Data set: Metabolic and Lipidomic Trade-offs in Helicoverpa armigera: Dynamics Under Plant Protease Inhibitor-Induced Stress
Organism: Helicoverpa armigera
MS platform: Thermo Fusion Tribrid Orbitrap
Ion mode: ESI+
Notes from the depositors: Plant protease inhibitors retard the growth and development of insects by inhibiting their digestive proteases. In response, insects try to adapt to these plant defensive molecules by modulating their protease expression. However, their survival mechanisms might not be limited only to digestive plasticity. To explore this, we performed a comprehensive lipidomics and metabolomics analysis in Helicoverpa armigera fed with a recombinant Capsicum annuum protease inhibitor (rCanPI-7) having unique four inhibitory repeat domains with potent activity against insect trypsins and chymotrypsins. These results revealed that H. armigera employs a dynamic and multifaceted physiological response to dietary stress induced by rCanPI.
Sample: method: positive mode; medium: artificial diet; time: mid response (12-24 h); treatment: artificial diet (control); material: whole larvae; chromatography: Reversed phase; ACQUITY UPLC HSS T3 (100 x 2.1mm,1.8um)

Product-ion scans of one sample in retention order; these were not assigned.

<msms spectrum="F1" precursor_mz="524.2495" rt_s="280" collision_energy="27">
<masses>184.072 104.106 185.076</masses>
<heights>100 6 5</heights>
</msms>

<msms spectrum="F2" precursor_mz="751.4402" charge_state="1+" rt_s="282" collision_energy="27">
<masses>751.434 405.760 328.832 708.306 316.757 405.793 405.824 444.789 552.902 522.828 405.880 603.062 96.913 182.776 627.005</masses>
<heights>100 2 2 2 2 1 1 1 1 1 1 1 1 1 1</heights>
</msms>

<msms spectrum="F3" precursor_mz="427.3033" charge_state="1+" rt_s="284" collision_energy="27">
<masses>427.300 85.028 324.326 86.031 368.286 289.335</masses>
<heights>100 6 1 1 1 1</heights>
</msms>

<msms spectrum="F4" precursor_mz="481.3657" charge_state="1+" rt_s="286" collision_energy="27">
<masses>481.362 340.290 339.286 279.907 365.443 225.243 429.016 260.093 395.704 110.888</masses>
<heights>100 10 2 1 1 1 1 1 1 1</heights>
</msms>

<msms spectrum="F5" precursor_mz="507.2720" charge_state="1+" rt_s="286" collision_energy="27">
<masses>507.268 359.181</masses>
<heights>100 4</heights>
</msms>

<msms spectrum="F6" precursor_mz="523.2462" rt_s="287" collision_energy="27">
<masses>184.072 523.242 104.106 185.076 505.344 105.110</masses>
<heights>100 34 29 25 9 5</heights>
</msms>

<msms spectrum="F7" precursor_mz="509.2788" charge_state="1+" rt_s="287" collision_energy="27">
<masses>509.275 453.213 361.186 360.185 304.999</masses>
<heights>100 2 1 1 1</heights>
</msms>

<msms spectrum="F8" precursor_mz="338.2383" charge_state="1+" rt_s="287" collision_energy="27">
<masses>338.236 109.100 97.100 95.085 150.098 83.085 135.116 149.131 81.069 121.100 107.085 111.116 111.080 321.313 163.147 303.303 100.075 234.973 192.234 125.095 79.047 125.132 321.041 77.074 128.106 177.162</masses>
<heights>100 2 2 2 2 2 2 2 2 2 1 1 1 1 1 1 1 1 1 1 1 1 1 1 1 1</heights>
</msms>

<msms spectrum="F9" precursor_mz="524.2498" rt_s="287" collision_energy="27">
<masses>184.072</masses>
<heights>100</heights>
</msms>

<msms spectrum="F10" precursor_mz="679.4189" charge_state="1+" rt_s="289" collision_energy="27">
<masses>679.414 679.276 679.550 679.523 679.304</masses>
<heights>100 1 1 1 1</heights>
</msms>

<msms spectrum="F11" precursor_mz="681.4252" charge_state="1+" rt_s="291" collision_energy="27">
<masses>681.420 552.328 608.390 496.267 495.263 664.454 551.324 406.100</masses>
<heights>100 5 4 3 2 1 1 1</heights>
</msms>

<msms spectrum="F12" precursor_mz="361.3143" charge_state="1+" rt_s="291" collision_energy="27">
<masses>255.230 173.504 173.495 75.770 116.648 131.339 121.545</masses>
<heights>100 73 56 39 35 32 32</heights>
</msms>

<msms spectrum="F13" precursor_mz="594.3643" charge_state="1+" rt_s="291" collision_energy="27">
<masses>526.283 389.266 371.257 81.069 343.261 149.131 245.225 407.277 95.085 153.054 405.734 109.101 353.246 127.038 263.236 516.291 145.100 405.766 405.699 133.100 341.264 484.406 288.310</masses>
<heights>100 97 76 72 72 63 59 58 57 55 55 54 53 52 49 49 48 44 44 44 42 39 38</heights>
</msms>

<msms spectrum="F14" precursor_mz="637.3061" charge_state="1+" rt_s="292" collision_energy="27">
<masses>581.239 525.177 637.302 393.084 469.115 337.021</masses>
<heights>100 48 14 11 9 7</heights>
</msms>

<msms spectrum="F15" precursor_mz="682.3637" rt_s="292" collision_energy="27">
<masses>581.239 637.301 487.276 525.176 546.350 146.981 341.302 553.331 609.393</masses>
<heights>100 62 25 25 15 9 5 5 5</heights>
</msms>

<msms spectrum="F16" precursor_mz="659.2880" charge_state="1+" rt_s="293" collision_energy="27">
<masses>659.283 133.085 89.059 177.111</masses>
<heights>100 1 1 1</heights>
</msms>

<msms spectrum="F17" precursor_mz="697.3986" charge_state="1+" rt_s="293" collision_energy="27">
<masses>697.390 581.239 288.919 637.302 409.207 511.913 206.101 485.216 457.821 538.144</masses>
<heights>100 9 4 4 3 2 2 2 2 2</heights>
</msms>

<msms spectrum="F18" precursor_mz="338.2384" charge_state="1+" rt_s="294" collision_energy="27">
<masses>338.236 97.100 135.116 95.085 83.085 81.069 97.064 114.091 111.080 149.132 111.116 109.100 121.100 100.075</masses>
<heights>100 4 4 3 3 2 2 2 2 2 2 2 2 1</heights>
</msms>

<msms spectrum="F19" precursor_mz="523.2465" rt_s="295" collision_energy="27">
<masses>184.072 185.076 104.107 523.242 505.346</masses>
<heights>100 25 20 15 5</heights>
</msms>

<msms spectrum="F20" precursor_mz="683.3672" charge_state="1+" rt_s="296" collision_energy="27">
<masses>582.242 638.306 581.241 526.181 488.281 547.354 146.981 582.191 184.072 328.832 525.176 406.128 504.433 637.304 393.085</masses>
<heights>100 65 21 14 13 10 8 7 6 6 5 4 4 4 4</heights>
</msms>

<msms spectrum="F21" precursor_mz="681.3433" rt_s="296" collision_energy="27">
<masses>552.328 608.392 496.266 551.325 664.454 495.263</masses>
<heights>100 80 66 32 30 23</heights>
</msms>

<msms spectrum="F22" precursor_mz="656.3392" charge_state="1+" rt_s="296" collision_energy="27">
<masses>583.245 639.307 582.243 527.183 526.180 259.168 260.171</masses>
<heights>100 65 25 19 8 5 4</heights>
</msms>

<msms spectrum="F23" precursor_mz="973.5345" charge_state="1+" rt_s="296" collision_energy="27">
<masses>337.233 659.283 637.302 581.240 638.302 582.242 317.204 407.672</masses>
<heights>100 19 15 12 8 6 6 4</heights>
</msms>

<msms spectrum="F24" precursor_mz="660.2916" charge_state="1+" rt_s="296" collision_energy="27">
<masses>660.287 184.072 89.059</masses>
<heights>100 1 1</heights>
</msms>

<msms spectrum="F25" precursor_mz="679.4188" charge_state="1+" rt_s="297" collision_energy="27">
<masses>679.414 679.551 679.278 679.305 679.524</masses>
<heights>100 1 1 1 1</heights>
</msms>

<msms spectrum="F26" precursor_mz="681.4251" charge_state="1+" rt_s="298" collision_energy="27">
<masses>681.420 552.327 608.390 496.266 495.263 664.453 551.325</masses>
<heights>100 3 3 2 1 1 1</heights>
</msms>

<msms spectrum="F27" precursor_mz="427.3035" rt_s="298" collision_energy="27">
<masses>427.300 324.324</masses>
<heights>100 3</heights>
</msms>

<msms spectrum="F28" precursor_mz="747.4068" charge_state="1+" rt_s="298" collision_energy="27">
<masses>679.414</masses>
<heights>100</heights>
</msms>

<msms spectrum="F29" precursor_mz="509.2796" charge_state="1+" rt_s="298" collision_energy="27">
<masses>509.275 453.213 405.723 405.785 217.272 204.901 167.875 112.992</masses>
<heights>100 4 1 1 1 1 1 1</heights>
</msms>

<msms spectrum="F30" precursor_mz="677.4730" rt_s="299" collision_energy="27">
<masses>325.189 268.124 417.178 530.306 324.186 267.121 474.244 269.126 418.181 529.303 323.183 435.189 473.240 416.176 326.191 270.129 434.185 472.237 436.190 492.254 491.251 415.171 184.072 148.841 586.367 528.301 148.850 381.252 163.111 148.828 655.235 578.132 240.280 108.913 585.361 119.916</masses>
<heights>100 94 90 83 81 72 60 60 58 54 53 52 50 39 34 26 25 24 22 15 14 13 13 13 13 13 12 10 9 7 7 7 6 6 6 6</heights>
</msms>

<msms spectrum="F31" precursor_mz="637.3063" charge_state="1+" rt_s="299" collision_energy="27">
<masses>581.239 525.177 637.301 393.084 337.021 469.115</masses>
<heights>100 48 14 11 8 8</heights>
</msms>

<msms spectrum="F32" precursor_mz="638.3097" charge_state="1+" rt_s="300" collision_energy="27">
<masses>582.242 526.180 638.304 525.177 581.239 393.084 337.021 394.087 470.117</masses>
<heights>100 40 16 14 13 7 6 6 5</heights>
</msms>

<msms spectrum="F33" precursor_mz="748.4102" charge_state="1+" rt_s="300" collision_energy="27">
<masses>680.417</masses>
<heights>100</heights>
</msms>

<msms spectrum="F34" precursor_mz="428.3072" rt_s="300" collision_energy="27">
<masses>85.028 428.304 369.298 267.267 144.101</masses>
<heights>100 41 19 5 4</heights>
</msms>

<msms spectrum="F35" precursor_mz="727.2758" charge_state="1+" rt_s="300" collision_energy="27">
<masses>659.283 90.976</masses>
<heights>100 4</heights>
</msms>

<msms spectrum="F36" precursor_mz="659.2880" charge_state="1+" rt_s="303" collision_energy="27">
<masses>659.283 133.085 89.059</masses>
<heights>100 1 1</heights>
</msms>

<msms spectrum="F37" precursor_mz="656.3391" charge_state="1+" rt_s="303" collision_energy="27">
<masses>583.245 639.308 582.243 527.183 526.180 259.167 260.170</masses>
<heights>100 62 22 18 8 6 4</heights>
</msms>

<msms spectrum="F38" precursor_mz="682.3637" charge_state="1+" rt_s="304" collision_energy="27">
<masses>581.239 637.301 487.277 525.177 546.348 609.392 184.072 581.188 146.981 341.302 497.268 553.332 665.458 519.419 408.488 210.808 302.216</masses>
<heights>100 64 21 20 19 15 13 8 8 7 6 6 5 5 4 4 4</heights>
</msms>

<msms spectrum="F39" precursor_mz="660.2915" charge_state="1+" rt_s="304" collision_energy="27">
<masses>660.287 133.085 407.441 271.768 407.479 599.341 268.941 449.851 295.978</masses>
<heights>100 1 1 1 1 1 1 1 1</heights>
</msms>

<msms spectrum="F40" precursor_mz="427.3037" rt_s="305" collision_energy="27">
<masses>427.300 324.324</masses>
<heights>100 1</heights>
</msms>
